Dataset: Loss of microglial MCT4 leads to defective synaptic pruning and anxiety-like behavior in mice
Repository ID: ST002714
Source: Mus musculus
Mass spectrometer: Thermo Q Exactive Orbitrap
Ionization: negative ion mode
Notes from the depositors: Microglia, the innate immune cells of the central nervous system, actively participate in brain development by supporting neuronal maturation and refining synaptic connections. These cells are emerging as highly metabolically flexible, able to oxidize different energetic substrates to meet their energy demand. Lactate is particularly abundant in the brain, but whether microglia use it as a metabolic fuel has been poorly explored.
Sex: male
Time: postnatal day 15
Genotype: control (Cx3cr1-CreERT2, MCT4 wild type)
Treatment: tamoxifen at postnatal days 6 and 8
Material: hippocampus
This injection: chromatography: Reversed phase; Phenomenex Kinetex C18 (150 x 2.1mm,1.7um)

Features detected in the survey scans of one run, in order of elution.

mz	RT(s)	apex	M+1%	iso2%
202.002	63	4.9e3	-	-
93.000	63	4.8e3	-	-
67.029	63	4.8e3	-	-
121.050	63	4.6e3	-	-
99.027	63	4.3e3	-	-
288.898	63	3.6e3	-	-
155.902	64	4.5e3	-	-
157.050	64	4.1e3	-	-
224.952	64	3.6e3	-	-
135.893	65	1.2e4	-	-
150.030	65	5.2e3	-	-
122.958	65	4.3e3	-	-
170.056	65	4.2e3	-	-
365.135	65	1.7e4	-	-
213.907	65	6.2e3	-	-
94.003	65	5.9e3	-	-
222.961	65	4.6e3	-	-
216.991	66	5.3e3	-	-
162.980	66	4.8e3	-	-
217.011	66	4.9e3	-	-
202.996	66	4.4e3	-	-
222.932	66	3.8e3	-	-
164.943	67	9.7e3	-	-
119.000	67	7.7e3	-	-
230.984	67	4.2e3	-	-
283.028	68	5.4e3	-	-
260.902	68	4.2e3	-	-
161.009	68	1.1e4	-	-
194.981	69	3.5e4	-	-
74.992	69	2.9e4	-	-
288.972	69	1.3e4	-	-
209.960	69	1.3e4	-	-
135.030	69	1.1e4	-	-
196.977	69	7.4e3	-	-
178.959	69	7.2e3	-	-
212.986	69	6.1e3	-	-
135.019	69	5.7e3	-	-
359.014	69	5.5e3	-	-
146.035	69	5.4e3	-	-
126.055	69	5.3e3	-	-
258.922	69	5.0e3	-	-
120.953	69	4.6e3	-	-
133.984	69	4.2e3	-	-
130.982	69	7.7e4	-	-
189.006	69	6.8e4	-	-
236.992	69	6.3e4	16	18
188.009	69	4.9e4	18	-
152.970	69	4.4e4	13	12
224.973	69	1.8e4	-	-
223.976	69	1.7e4	-	-
274.957	69	1.4e4	-	-
204.951	69	1.3e4	-	-
254.997	69	1.2e4	-	-
232.946	69	1.0e4	-	-
344.999	69	1.0e4	-	-
176.955	69	8.9e3	-	-
182.961	69	8.9e3	-	-
181.965	69	7.9e3	-	-
156.907	69	7.3e3	-	-
136.948	69	7.2e3	-	-
306.946	69	5.6e3	-	-
169.086	69	4.5e3	-	-
184.991	69	3.9e3	-	-
274.993	69	3.7e3	-	-
102.987	70	4.2e4	14	19
117.003	70	3.8e4	17	24
302.988	70	9.0e3	-	-
104.024	70	7.8e3	-	-
140.964	70	4.6e3	-	-
144.110	70	3.8e3	-	-
214.896	70	6.9e3	-	-
127.013	70	6.6e3	-	-
254.948	70	5.6e3	-	-
272.995	70	5.6e3	-	-
100.932	70	4.6e3	-	-
238.912	70	4.3e3	-	-
208.960	71	8.1e4	-	-
180.965	71	4.6e4	-	-
173.994	71	3.7e4	-	-
134.959	71	2.6e4	-	-
148.961	71	1.4e4	-	-
147.044	71	1.3e4	-	-
330.983	71	1.0e4	-	-
131.983	71	9.1e3	-	-
269.013	71	8.4e3	-	-
69.016	71	7.3e3	-	-
258.979	71	5.4e3	-	-
292.930	71	5.0e3	-	-
160.934	71	4.4e3	-	-
332.981	71	4.4e3	-	-
236.939	71	4.3e3	-	-
116.024	71	4.2e3	-	-
196.894	71	4.1e3	-	-
153.029	71	3.7e3	-	-
213.185	71	3.6e3	-	-
121.039	72	3.8e4	-	-
118.925	72	3.7e4	-	-
246.962	72	1.3e4	-	-
218.967	72	9.8e3	-	-
73.015	72	8.5e3	-	-
226.927	72	7.8e3	-	-
188.013	72	7.1e3	-	-
190.971	72	6.8e3	-	-
96.019	72	6.6e3	-	-
154.968	72	5.5e3	-	-
290.970	72	4.4e3	-	-
223.118	72	3.9e3	-	-
224.952	72	3.6e3	-	-
128.045	72	4.6e3	-	-
232.058	73	6.7e3	-	-
98.042	73	6.2e3	-	-
244.982	73	4.4e3	-	-
266.034	73	3.6e3	-	-
73.039	73	1.0e4	-	-
260.977	73	7.5e3	-	-
132.899	73	6.2e3	-	-
116.931	73	5.2e3	-	-
178.061	74	6.1e3	-	-
156.004	74	5.2e3	-	-
133.039	74	5.1e3	-	-
207.998	75	4.7e3	-	-
123.019	76	1.1e4	-	-
103.013	76	1.0e5	-	-
86.023	76	9.3e4	-	-
91.029	76	6.9e4	-	-
96.959	76	6.8e4	-	-
113.034	76	5.8e4	-	-
85.003	76	5.5e4	-	-
84.007	76	3.2e4	-	-
116.034	76	1.7e4	-	-
102.018	76	1.6e4	-	-
132.922	76	1.2e4	-	-
112.039	76	1.1e4	-	-
88.002	76	1.0e4	-	-
184.937	76	8.8e3	-	-
76.986	76	7.5e3	-	-
111.055	76	7.4e3	-	-
94.003	76	5.9e3	-	-
116.923	76	5.4e3	-	-
215.009	76	5.2e3	-	-
76.988	76	5.0e3	-	-
81.044	77	7.8e3	-	-
173.997	77	6.7e3	-	-
122.958	77	5.5e3	-	-
108.936	77	5.0e3	-	-
76.990	77	4.7e3	-	-
175.061	77	4.7e3	-	-
202.996	77	4.4e3	-	-
75.993	77	4.2e3	-	-
114.029	77	4.0e3	-	-
164.938	77	9.2e3	-	-
216.853	77	8.2e3	-	-
80.000	77	5.6e3	-	-
155.902	77	4.3e3	-	-
210.958	78	3.4e4	-	-
155.045	78	9.1e3	-	-
131.035	78	6.0e3	-	-
202.996	78	5.5e3	-	-
131.045	78	5.3e3	-	-
141.066	78	5.1e3	-	-
256.910	78	4.6e3	-	-
116.932	78	4.2e3	-	-
214.984	78	3.9e3	-	-
237.974	78	3.8e3	-	-
290.970	78	4.3e3	-	-
94.982	79	4.6e3	-	-
337.936	79	3.9e3	-	-
129.029	80	1.3e4	-	-
175.995	80	1.2e4	-	-
182.961	80	7.9e3	-	-
118.049	80	5.1e3	-	-
224.965	80	4.3e3	-	-
118.941	80	4.3e3	-	-
238.869	80	3.9e3	-	-
188.013	80	8.2e3	-	-
116.053	80	5.3e3	-	-
96.055	80	4.1e3	-	-
288.947	80	3.7e3	-	-
162.980	81	4.6e3	-	-
287.088	81	4.2e3	-	-
168.042	82	6.3e3	-	-
99.027	82	5.5e3	-	-
90.018	82	1.1e4	-	-
175.963	82	6.0e3	-	-
160.060	82	5.9e3	-	-
199.892	82	4.6e3	-	-
241.082	83	1.3e4	-	-
200.880	83	7.2e3	-	-
76.990	83	4.2e3	-	-
248.959	84	4.7e3	-	-
190.930	85	4.2e3	-	-
192.933	85	8.6e3	-	-
276.955	85	7.8e3	-	-
156.004	85	4.8e3	-	-
202.979	85	4.3e3	-	-
252.969	86	1.9e4	-	-
172.885	86	1.3e4	-	-
234.944	86	9.2e3	-	-
166.983	86	9.0e3	-	-
164.968	86	8.3e3	-	-
240.932	86	8.2e3	-	-
192.948	86	5.4e3	-	-
155.902	86	4.5e3	-	-
142.995	86	3.9e3	-	-
130.963	86	3.7e3	-	-
224.938	87	4.5e4	-	-
168.947	87	4.5e4	-	-
196.943	87	4.4e4	-	-
238.954	87	4.4e4	-	-
168.910	87	2.7e4	-	-
150.937	87	2.6e4	-	-
169.908	87	2.5e4	-	-
211.918	87	1.8e4	-	-
156.942	87	1.7e4	-	-
242.979	87	1.5e4	-	-
262.939	87	1.4e4	-	-
150.953	87	9.5e3	-	-
156.000	87	9.4e3	-	-
200.968	87	8.9e3	-	-
206.949	87	6.7e3	-	-
110.043	87	6.4e3	-	-
202.995	87	6.1e3	-	-
154.910	87	5.6e3	-	-
183.909	87	5.3e3	-	-
108.936	87	4.8e3	-	-
116.932	87	4.6e3	-	-
188.979	87	4.5e3	-	-
128.045	87	4.5e3	-	-
208.945	87	4.3e3	-	-
194.923	87	4.1e3	-	-
169.976	87	3.6e3	-	-
177.040	87	4.4e3	-	-
326.110	88	6.7e3	-	-
169.086	88	4.9e3	-	-
288.898	88	4.8e3	-	-
220.929	89	1.1e4	-	-
84.019	89	7.7e3	-	-
145.086	89	7.5e3	-	-
154.967	89	5.4e3	-	-
158.958	89	3.7e3	-	-
253.915	89	7.8e3	-	-
233.867	90	4.8e3	-	-
134.972	90	3.0e4	-	-
248.924	90	1.3e4	-	-
212.916	90	1.2e4	-	-
194.960	90	1.1e4	-	-
189.979	90	9.7e3	-	-
312.095	90	8.4e3	-	-
239.899	90	7.2e3	-	-
182.962	90	6.6e3	-	-
256.995	90	6.4e3	-	-
198.953	90	6.3e3	-	-
211.904	90	5.9e3	-	-
294.927	90	5.1e3	-	-
140.034	90	4.9e3	-	-
264.935	90	4.8e3	-	-
204.026	90	4.8e3	-	-
116.923	90	4.3e3	-	-
130.094	90	4.0e3	-	-
94.976	91	3.9e3	-	-
156.065	91	4.2e3	-	-
131.045	92	4.3e3	-	-
160.060	92	4.0e3	-	-
272.938	93	7.3e3	-	-
218.981	93	5.4e3	-	-
103.988	93	4.3e3	-	-
125.059	93	4.2e3	-	-
170.905	93	1.1e4	-	-
134.938	94	7.3e3	-	-
336.938	94	6.6e3	-	-
187.918	94	5.1e3	-	-
288.898	94	5.0e3	-	-
193.962	94	3.6e4	-	-
210.921	94	2.8e4	-	-
161.979	94	1.4e4	-	-
270.942	94	1.4e4	-	-
179.946	94	1.3e4	-	-
186.953	94	9.6e3	-	-
212.932	94	6.2e3	-	-
151.050	94	5.5e3	-	-
141.984	94	4.3e3	-	-
125.023	94	4.1e3	-	-
266.896	94	4.0e3	-	-
137.935	94	3.9e3	-	-
84.021	94	3.9e3	-	-
332.981	95	5.0e3	-	-
154.910	95	4.6e3	-	-
215.913	95	2.0e4	-	-
196.905	96	2.3e4	-	-
281.910	96	9.5e3	-	-
109.940	96	8.8e3	-	-
202.977	96	7.9e3	-	-
237.973	96	5.6e3	-	-
122.958	96	4.7e3	-	-
150.030	96	4.4e3	-	-
256.910	96	4.2e3	-	-
238.901	96	4.1e3	-	-
260.952	96	3.8e3	-	-
132.943	96	2.2e4	-	-
153.912	96	2.0e4	-	-
295.925	96	6.8e3	-	-
178.984	96	5.5e3	-	-
162.980	96	4.0e3	-	-
229.929	97	1.7e4	-	-
152.915	97	1.3e4	-	-
166.930	97	5.0e3	-	-
131.045	97	4.3e3	-	-
94.003	97	4.4e3	-	-
135.956	98	2.9e4	-	-
197.903	98	2.2e4	-	-
151.951	98	2.2e4	-	-
309.905	98	1.4e4	-	-
323.920	98	1.2e4	-	-
93.945	98	1.1e4	-	-
258.922	98	9.7e3	-	-
316.967	98	9.6e3	-	-
318.965	98	9.4e3	-	-
198.900	98	9.1e3	-	-
147.963	98	8.8e3	-	-
188.979	98	6.5e3	-	-
274.883	98	6.1e3	-	-
307.943	98	6.0e3	-	-
280.912	98	5.7e3	-	-
247.934	98	5.5e3	-	-
184.895	98	4.3e3	-	-
337.936	98	8.5e3	-	-
322.923	98	8.0e3	-	-
393.962	98	6.5e3	-	-
267.894	98	5.7e3	-	-
124.014	98	5.5e3	-	-
306.946	98	5.4e3	-	-
213.185	98	5.2e3	-	-
256.926	99	1.8e4	-	-
276.919	99	1.1e4	-	-
295.889	99	1.0e4	-	-
91.002	99	1.0e4	-	-
120.922	99	7.9e3	-	-
292.930	99	7.9e3	-	-
106.917	99	6.7e3	-	-
392.965	99	6.0e3	-	-
237.972	99	5.7e3	-	-
203.982	99	4.7e3	-	-
99.027	99	4.2e3	-	-
116.931	99	3.9e3	-	-
257.924	99	6.0e4	-	-
228.964	99	2.1e4	-	-
332.945	99	2.1e4	-	-
121.940	99	1.9e4	-	-
346.960	99	1.9e4	-	-
290.935	99	1.8e4	-	-
304.950	99	1.5e4	-	-
260.941	99	8.6e3	-	-
342.891	99	8.5e3	-	-
202.996	99	8.2e3	-	-
202.979	99	7.7e3	-	-
293.928	99	7.7e3	-	-
188.980	99	7.0e3	-	-
338.897	99	6.9e3	-	-
366.928	99	6.6e3	-	-
276.927	99	5.8e3	-	-
212.937	99	5.2e3	-	-
340.879	99	5.1e3	-	-
326.880	99	4.8e3	-	-
191.946	99	4.7e3	-	-
160.060	99	4.4e3	-	-
135.030	100	3.5e4	-	-
360.976	100	1.5e4	-	-
308.907	100	9.4e3	-	-
199.918	100	9.3e3	-	-
328.875	100	9.0e3	-	-
374.992	100	8.0e3	-	-
192.958	100	4.8e3	-	-
214.948	100	2.1e4	-	-
100.963	100	1.2e4	-	-
136.931	100	9.0e3	-	-
278.914	100	7.2e3	-	-
148.938	100	6.6e3	-	-
260.902	100	6.3e3	-	-
294.891	100	5.8e3	-	-
208.945	100	5.4e3	-	-
233.919	100	4.9e3	-	-
316.978	100	4.8e3	-	-
140.985	101	8.1e4	-	-
193.926	101	6.5e4	-	-
128.958	101	6.0e4	-	-
156.990	101	5.5e4	-	-
89.924	101	2.9e4	-	-
175.958	101	2.4e4	-	-
180.032	101	1.9e4	-	-
108.922	101	1.9e4	-	-
158.938	101	1.5e4	-	-
165.931	101	1.4e4	-	-
304.913	101	6.6e3	-	-
164.949	101	5.2e3	-	-
219.851	101	5.2e3	-	-
226.965	101	5.1e3	-	-
90.932	101	7.5e4	-	-
164.020	101	6.4e4	-	-
106.927	101	5.0e4	-	-
142.974	101	4.9e4	-	-
